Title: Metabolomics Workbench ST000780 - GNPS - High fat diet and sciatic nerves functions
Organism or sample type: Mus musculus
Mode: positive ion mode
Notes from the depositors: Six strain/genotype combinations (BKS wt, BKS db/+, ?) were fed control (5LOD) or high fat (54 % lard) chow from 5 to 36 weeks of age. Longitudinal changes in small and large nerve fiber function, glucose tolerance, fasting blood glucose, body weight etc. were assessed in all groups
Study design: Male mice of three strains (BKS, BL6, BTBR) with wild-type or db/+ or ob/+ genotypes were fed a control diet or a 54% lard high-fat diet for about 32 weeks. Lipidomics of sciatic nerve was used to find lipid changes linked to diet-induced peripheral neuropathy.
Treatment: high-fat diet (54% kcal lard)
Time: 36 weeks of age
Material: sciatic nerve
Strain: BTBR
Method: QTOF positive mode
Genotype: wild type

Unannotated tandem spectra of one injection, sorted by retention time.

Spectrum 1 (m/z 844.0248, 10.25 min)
mz,intensity
124.998,6
184.073,100
264.269,6
549.485,7
630.655,11
659.596,10
825.720,4
841.088,4

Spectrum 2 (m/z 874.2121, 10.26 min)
mz,intensity
263.238,4
573.486,34
574.489,62
575.500,64
576.503,100
577.511,12
578.520,7
599.502,26
600.505,59
601.516,34
602.519,66
603.527,6
838.734,5
856.744,34

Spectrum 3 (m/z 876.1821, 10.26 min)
mz,intensity
573.483,9
574.487,28
575.494,65
576.501,96
577.509,100
578.511,82
579.521,8
599.499,5
600.506,26
601.510,48
602.515,68
603.524,53
604.527,43
858.750,52

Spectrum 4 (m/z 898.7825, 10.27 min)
mz,intensity
245.227,5
263.237,13
265.253,6
337.274,9
339.289,9
599.498,93
601.513,100
602.918,6
603.124,5
603.525,24
863.744,16
881.750,95
895.897,8
898.775,58

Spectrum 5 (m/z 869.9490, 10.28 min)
mz,intensity
184.073,100
185.080,6
572.471,23
573.487,34

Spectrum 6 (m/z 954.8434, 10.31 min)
mz,intensity
83.087,1
100.113,12
760.578,3
951.763,1
954.842,100

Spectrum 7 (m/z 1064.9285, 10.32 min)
mz,intensity
195.036,42
196.039,4
264.269,5
618.616,9
646.653,4
870.692,10
1046.925,100

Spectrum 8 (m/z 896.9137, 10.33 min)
mz,intensity
311.237,7
313.273,5
551.503,100
575.504,14
597.488,9
599.499,36
601.520,8
623.501,59
879.741,27

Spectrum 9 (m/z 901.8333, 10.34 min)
mz,intensity
599.503,10
600.507,40
601.511,80
602.518,100
603.526,93
604.530,80
605.541,12
606.543,10
866.756,8
884.768,74
898.899,5

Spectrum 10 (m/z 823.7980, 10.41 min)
mz,intensity
523.471,18
524.475,31
549.487,55
550.490,100
551.502,19
552.506,39
577.518,18
578.521,43

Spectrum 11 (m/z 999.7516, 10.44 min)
mz,intensity
116.965,4
117.103,5
143.118,5
195.036,81
575.501,8
601.508,9
879.742,7
900.732,4
939.745,22
939.792,5
982.685,13
999.752,100

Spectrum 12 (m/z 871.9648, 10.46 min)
mz,intensity
125.003,5
184.073,100
185.075,10
571.459,4
573.489,12
574.482,12
576.502,14
599.499,6
600.506,8
686.591,9
813.659,5
854.720,4
854.749,5

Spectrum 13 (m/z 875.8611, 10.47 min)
mz,intensity
263.237,9
265.252,6
574.488,7
575.498,79
576.501,100
577.513,63
578.516,79
601.513,69
602.517,95
603.532,33
604.532,52
840.747,8
858.757,45
872.979,8

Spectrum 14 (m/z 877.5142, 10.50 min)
mz,intensity
575.501,16
576.507,56
577.511,100
578.517,92
579.525,63
580.529,41
601.519,8
602.522,41
603.526,78
604.530,65
605.540,18
606.543,14
860.766,21

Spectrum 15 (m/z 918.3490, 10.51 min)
mz,intensity
612.885,11
613.891,100
614.895,11
918.350,90

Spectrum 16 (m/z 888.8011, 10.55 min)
mz,intensity
263.237,5
265.253,5
339.289,4
575.501,23
587.500,7
589.513,100
591.528,57
601.514,62
603.529,67
615.532,18
617.548,13
871.770,28
885.947,5
888.792,58

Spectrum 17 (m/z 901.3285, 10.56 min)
mz,intensity
599.500,10
600.505,6
601.513,100
602.518,48
603.529,70
604.534,33
883.769,13
884.772,16

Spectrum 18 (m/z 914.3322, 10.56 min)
mz,intensity
589.516,5
599.502,6
601.516,86
603.528,13
609.864,9
610.870,11
611.876,8
612.883,5
615.531,100
617.546,81
629.544,6
897.784,23
914.320,34

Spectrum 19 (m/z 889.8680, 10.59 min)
mz,intensity
575.501,6
576.506,11
588.504,6
589.518,59
590.520,100
591.533,29
592.536,54
601.518,28
602.521,56
603.533,23
604.537,44
616.538,11
618.553,5
872.776,18

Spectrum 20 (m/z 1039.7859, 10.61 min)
mz,intensity
116.967,4
195.037,21
845.670,19
845.706,14
877.773,6
877.823,6
881.751,100
882.771,7

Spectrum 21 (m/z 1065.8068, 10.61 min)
mz,intensity
116.966,4
195.038,100
579.530,8
850.796,11
871.673,7
871.714,11
876.763,4
877.792,15
881.762,13
882.750,10
907.768,52

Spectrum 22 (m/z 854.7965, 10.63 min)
mz,intensity
552.506,5
553.507,13
554.509,13
555.512,9
577.519,2
578.518,10
579.522,30
580.526,40
581.528,25
854.795,100

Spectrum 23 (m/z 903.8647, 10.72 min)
mz,intensity
265.252,8
339.289,6
340.293,4
601.515,36
602.517,50
603.528,97
604.531,100
605.549,34
606.146,9
606.546,37
630.550,6
868.778,5
886.787,38
900.916,7

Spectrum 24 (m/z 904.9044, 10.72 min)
mz,intensity
265.252,5
601.516,13
602.519,37
603.526,68
604.532,98
605.536,100
606.551,34
607.552,33
887.792,27
901.915,5

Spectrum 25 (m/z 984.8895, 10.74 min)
mz,intensity
83.087,1
100.114,14
604.538,1
981.729,1
984.889,100

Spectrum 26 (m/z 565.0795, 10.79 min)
mz,intensity
195.036,27
310.996,5
329.007,14
371.054,100
565.083,7

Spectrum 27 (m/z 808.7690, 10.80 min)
mz,intensity
509.491,35
535.505,100
537.521,72
549.488,24
563.536,43
791.747,20
808.771,68

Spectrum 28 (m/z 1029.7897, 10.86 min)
mz,intensity
116.968,5
195.036,100
605.548,7
935.787,4
969.797,16
1029.800,79

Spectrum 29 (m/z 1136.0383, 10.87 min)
mz,intensity
264.267,5
605.605,5
633.637,9
766.645,5
767.671,8
794.688,6
795.690,12
909.790,5
1118.009,100

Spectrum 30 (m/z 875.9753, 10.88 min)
mz,intensity
551.500,5
575.503,44
576.504,100
577.519,32
578.520,56
579.535,8
601.518,31
602.518,71
603.537,9
604.534,22
690.642,67
858.764,18

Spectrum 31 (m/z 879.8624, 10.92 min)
mz,intensity
577.517,65
578.520,98
579.532,55
580.535,83
605.548,60
606.551,100
862.789,4
876.990,4

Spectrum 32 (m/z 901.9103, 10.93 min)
mz,intensity
184.074,6
601.516,50
602.520,100
603.532,25
604.535,50
884.777,18

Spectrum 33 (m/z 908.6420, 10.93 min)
mz,intensity
59.063,72
604.538,17
605.540,48
606.545,84
607.553,100
608.557,92
609.561,55
891.809,4
905.932,8

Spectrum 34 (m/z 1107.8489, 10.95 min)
mz,intensity
116.969,3
195.036,66
259.065,6
871.768,18
1107.841,100

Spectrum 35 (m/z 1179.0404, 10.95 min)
mz,intensity
579.533,6
630.617,9
648.627,8
793.674,5
866.812,14
998.984,5
1161.030,100
1179.024,45

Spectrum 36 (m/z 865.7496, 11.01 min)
mz,intensity
563.535,19
564.539,66
565.546,100
566.546,82
567.564,10
568.561,8
577.524,8
578.523,16
579.529,14
590.559,8
591.559,38
592.563,36
606.539,14
848.798,31

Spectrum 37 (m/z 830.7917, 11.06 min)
mz,intensity
184.073,4
531.510,5
533.528,42
535.544,13
557.524,9
559.543,24
561.567,2
619.009,2
650.643,3
689.642,18
812.677,5
812.713,2
813.763,8
830.786,100

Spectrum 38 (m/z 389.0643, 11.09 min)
mz,intensity
116.969,30
134.978,5
195.037,100
371.056,18
389.068,6

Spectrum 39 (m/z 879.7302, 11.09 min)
mz,intensity
575.500,1
577.515,5
578.522,10
579.531,5
580.533,10
597.483,1
605.548,4
606.551,11
879.739,100

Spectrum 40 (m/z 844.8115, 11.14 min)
mz,intensity
184.073,49
545.532,7
547.472,9
547.543,52
549.483,2
549.558,10
559.540,3
571.537,8
573.488,12
573.558,24
575.577,3
659.599,19
827.777,8
844.804,100

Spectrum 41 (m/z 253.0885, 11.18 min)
mz,intensity
59.063,48
116.969,78
134.979,6
195.036,100
253.090,11

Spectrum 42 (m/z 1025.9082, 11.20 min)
mz,intensity
59.063,5
195.036,14
687.620,3
831.689,1
831.730,1
863.766,2
879.725,2
882.747,1
940.546,1
940.581,3
940.615,2
948.605,1
965.753,1
1025.914,100

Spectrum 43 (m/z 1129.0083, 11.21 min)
mz,intensity
547.465,1
549.484,2
573.486,6
575.500,20
577.516,8
599.503,3
601.516,7
603.530,5
829.722,12
831.739,6
855.737,26
857.750,4
1111.977,6
1129.005,100

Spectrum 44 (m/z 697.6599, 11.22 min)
mz,intensity
59.063,43
195.032,5
503.397,5
577.512,8
577.536,17
582.540,19
599.506,56
697.653,100

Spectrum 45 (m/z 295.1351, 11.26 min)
mz,intensity
116.969,58
134.979,7
195.036,100
237.083,96
295.135,5

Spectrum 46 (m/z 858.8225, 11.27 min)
mz,intensity
559.542,46
561.557,66
585.556,3
587.576,4
841.794,11
858.820,100

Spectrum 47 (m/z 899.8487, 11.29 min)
mz,intensity
59.064,12
575.569,6
599.503,40
600.507,69
601.516,57
602.520,100
603.535,5
604.514,4
604.537,4
882.755,48

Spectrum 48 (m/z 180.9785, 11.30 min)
mz,intensity
63.928,22
67.054,6
77.051,47
79.949,24
81.953,6
98.977,88
117.068,7
139.927,16
139.971,52
180.981,100

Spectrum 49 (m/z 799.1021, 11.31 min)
mz,intensity
217.018,61
411.046,100
605.072,32
799.100,18

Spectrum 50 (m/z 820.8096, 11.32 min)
mz,intensity
521.456,5
521.526,25
523.474,4
535.538,5
547.470,12
547.541,48
549.483,14
549.557,40
561.557,5
575.501,8
575.574,10
635.585,4
762.587,4
820.807,100

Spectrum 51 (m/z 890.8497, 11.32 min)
mz,intensity
575.499,10
589.553,9
591.568,73
593.584,53
603.530,11
617.583,34
619.599,13
873.824,13
890.837,100

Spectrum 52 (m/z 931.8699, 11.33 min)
mz,intensity
59.063,17
100.111,5
184.073,7
602.536,5
603.540,17
604.534,32
631.561,26
632.573,47
634.606,8
872.692,9
872.731,5
873.710,100
914.868,6
916.831,7

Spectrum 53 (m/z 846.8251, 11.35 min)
mz,intensity
184.072,4
547.471,9
547.542,20
549.490,9
549.558,70
573.486,10
573.558,38
575.501,16
575.575,14
601.515,4
661.611,54
788.603,3
846.820,100

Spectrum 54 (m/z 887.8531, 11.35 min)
mz,intensity
59.063,11
184.072,4
587.513,1
587.589,1
588.500,5
588.569,2
588.597,1
589.518,3
589.557,1
590.523,2
590.586,1
601.512,2
884.969,1
887.851,100

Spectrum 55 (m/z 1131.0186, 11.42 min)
mz,intensity
549.485,1
551.502,3
575.502,10
577.517,22
601.515,7
603.532,6
829.729,2
831.740,10
833.760,1
857.754,24
936.834,2
991.857,2
1113.987,5
1131.018,100

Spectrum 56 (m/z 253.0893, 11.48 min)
mz,intensity
59.064,44
116.969,77
134.979,7
195.037,100
253.090,11

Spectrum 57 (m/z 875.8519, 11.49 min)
mz,intensity
59.063,5
575.500,26
575.573,19
576.503,50
576.577,31
577.515,12
578.519,27
601.517,13
602.519,37
603.528,7
604.532,13
689.640,9
690.645,100
858.758,7

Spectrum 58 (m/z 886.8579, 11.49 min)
mz,intensity
587.574,49
589.589,62
869.827,9
886.856,100

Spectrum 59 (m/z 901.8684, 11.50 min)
mz,intensity
59.063,7
601.516,58
602.520,100
603.532,22
604.535,48
884.779,17

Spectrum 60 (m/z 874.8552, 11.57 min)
mz,intensity
575.573,98
577.516,30
577.588,11
601.516,37
603.532,15
603.606,6
689.642,100
857.758,5

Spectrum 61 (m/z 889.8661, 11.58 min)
mz,intensity
59.063,14
575.572,1
589.523,3
590.519,5
590.545,1
590.595,1
592.539,3
601.512,2
602.519,2
604.534,2
689.634,2
704.655,8
831.691,1
889.861,100

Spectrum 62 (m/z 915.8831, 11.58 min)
mz,intensity
59.063,19
721.593,1
915.874,100

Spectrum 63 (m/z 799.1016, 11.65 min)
mz,intensity
217.018,57
411.047,100
605.073,31
799.101,16

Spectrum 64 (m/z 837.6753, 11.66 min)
mz,intensity
535.545,1
536.543,4
563.574,13
564.503,1
564.577,28
654.612,9
774.534,2
778.605,18
837.677,100

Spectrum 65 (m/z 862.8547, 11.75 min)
mz,intensity
533.529,4
535.544,3
561.558,12
563.575,64
589.588,44
591.606,14
862.855,100

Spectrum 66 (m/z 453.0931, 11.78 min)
mz,intensity
217.018,33
259.065,100
453.092,27

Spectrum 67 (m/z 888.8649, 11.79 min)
mz,intensity
533.529,3
561.560,4
587.576,3
589.518,3
589.590,64
591.606,7
617.621,14
703.659,10
888.870,100

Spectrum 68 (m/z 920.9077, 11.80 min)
mz,intensity
577.518,8
591.570,38
593.587,25
605.548,14
619.600,51
621.614,100
647.633,64
661.613,8
833.581,7
835.676,5
903.872,21

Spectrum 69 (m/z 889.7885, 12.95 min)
mz,intensity
59.063,6
589.519,2
590.522,3
592.533,1
602.522,2
604.534,2
690.649,2
703.648,2
704.661,24
742.476,2
802.538,2
829.498,2
853.565,2
889.795,100

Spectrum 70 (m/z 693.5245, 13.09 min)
mz,intensity
578.520,100
693.519,31

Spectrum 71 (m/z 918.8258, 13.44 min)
mz,intensity
59.062,6
463.219,3
831.583,56
836.673,3
918.827,100

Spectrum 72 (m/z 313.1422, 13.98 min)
mz,intensity
59.062,8
91.055,82
105.029,18
149.023,100
187.030,9
205.085,24
226.988,10
267.090,6
269.033,27
284.093,5
285.100,5
295.085,16
296.191,8
313.141,29

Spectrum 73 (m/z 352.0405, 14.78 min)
mz,intensity
146.873,20
148.888,25
195.035,9
232.982,100
237.085,5
250.991,15
292.019,9
292.068,4
293.003,71
311.016,7
352.041,18

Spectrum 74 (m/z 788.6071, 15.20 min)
mz,intensity
184.073,18
603.531,15
788.612,100

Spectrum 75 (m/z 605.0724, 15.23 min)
mz,intensity
217.017,100
411.045,86
605.073,10

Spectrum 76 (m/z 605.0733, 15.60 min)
mz,intensity
217.018,100
411.046,85
605.074,10

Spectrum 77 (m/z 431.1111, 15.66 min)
mz,intensity
116.968,17
195.036,71
237.083,100
431.111,9

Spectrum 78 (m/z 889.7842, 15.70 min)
mz,intensity
59.063,6
690.654,2
703.656,4
704.660,37
742.476,3
782.560,2
802.539,3
829.492,2
829.525,3
853.550,3
853.578,2
889.794,100

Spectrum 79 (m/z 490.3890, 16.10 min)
mz,intensity
100.113,72
116.968,10
195.036,43
196.040,20
237.083,71
238.087,66
253.090,6
295.139,5
296.138,18
385.980,5
395.227,5
432.117,15
455.336,11
490.389,100

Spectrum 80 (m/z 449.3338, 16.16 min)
mz,intensity
59.063,100
116.970,6
195.036,27
196.040,8
197.040,4
239.000,6
254.991,5
255.094,9
272.977,5
361.028,8
362.882,4
368.344,7
388.953,7
388.982,4

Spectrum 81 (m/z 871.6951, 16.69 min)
mz,intensity
184.073,7
573.487,2
574.477,1
574.492,1
600.499,2
686.609,16
811.552,1
811.645,1
811.683,1
813.680,2
854.717,1
871.705,100

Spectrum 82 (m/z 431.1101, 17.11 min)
mz,intensity
116.968,17
195.036,71
237.083,100
431.111,8

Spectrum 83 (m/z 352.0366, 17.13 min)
mz,intensity
146.873,20
148.889,24
195.035,6
232.920,4
232.982,100
250.991,16
292.020,10
293.005,70
311.014,8
352.039,17

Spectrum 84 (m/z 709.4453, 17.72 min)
mz,intensity
89.062,3
133.088,7
177.111,4
195.037,2
221.137,2
309.187,1
411.036,2
455.012,2
515.187,1
589.156,1
594.505,2
649.119,2
700.931,17
709.444,100

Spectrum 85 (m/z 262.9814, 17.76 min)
mz,intensity
82.999,18
98.976,4
101.009,28
101.950,9
104.993,72
142.977,6
143.019,24
143.055,34
161.065,6
162.008,6
180.978,11
203.076,20
203.113,17
262.982,100

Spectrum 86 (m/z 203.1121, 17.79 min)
mz,intensity
82.999,100
101.009,86
101.951,10
111.004,11
119.017,6
143.019,31
143.036,9
143.055,72
161.031,6
161.064,14
162.007,5
167.080,7
185.087,5
203.112,19

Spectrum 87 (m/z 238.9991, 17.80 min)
mz,intensity
80.950,3
98.977,3
105.033,5
114.951,2
116.968,20
117.972,6
152.892,3
163.076,10
179.159,3
180.977,12
195.038,2
196.038,3
197.041,12
239.000,100

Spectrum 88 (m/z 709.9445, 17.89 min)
mz,intensity
89.062,2
133.087,6
177.111,6
221.138,2
243.154,1
265.160,2
309.192,1
353.216,1
692.915,2
700.934,3
701.435,17
701.938,2
707.662,2
709.946,100

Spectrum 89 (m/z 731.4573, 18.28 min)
mz,intensity
89.062,2
124.083,1
133.088,4
177.108,5
221.140,5
243.153,1
265.164,3
353.209,2
714.417,2
722.924,2
722.953,17
731.455,100

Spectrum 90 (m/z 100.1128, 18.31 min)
mz,intensity
53.041,4
55.057,100
83.087,76
100.113,60

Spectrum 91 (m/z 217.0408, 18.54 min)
mz,intensity
54.988,5
71.953,6
98.976,100
114.918,10
157.018,20
158.012,46
173.081,5

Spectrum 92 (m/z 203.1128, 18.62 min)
mz,intensity
82.999,100
101.009,97
111.003,18
119.019,5
125.071,9
128.067,5
143.018,34
143.035,8
143.055,75
155.081,10
161.067,13
162.007,7
167.082,16
185.093,13

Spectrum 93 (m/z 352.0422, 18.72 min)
mz,intensity
113.060,5
146.873,19
148.889,26
231.927,4
232.983,100
250.994,15
274.937,8
292.020,9
293.003,62
311.015,11
352.040,17

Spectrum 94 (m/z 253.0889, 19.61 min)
mz,intensity
59.063,37
116.968,70
134.978,5
195.036,100
253.089,9
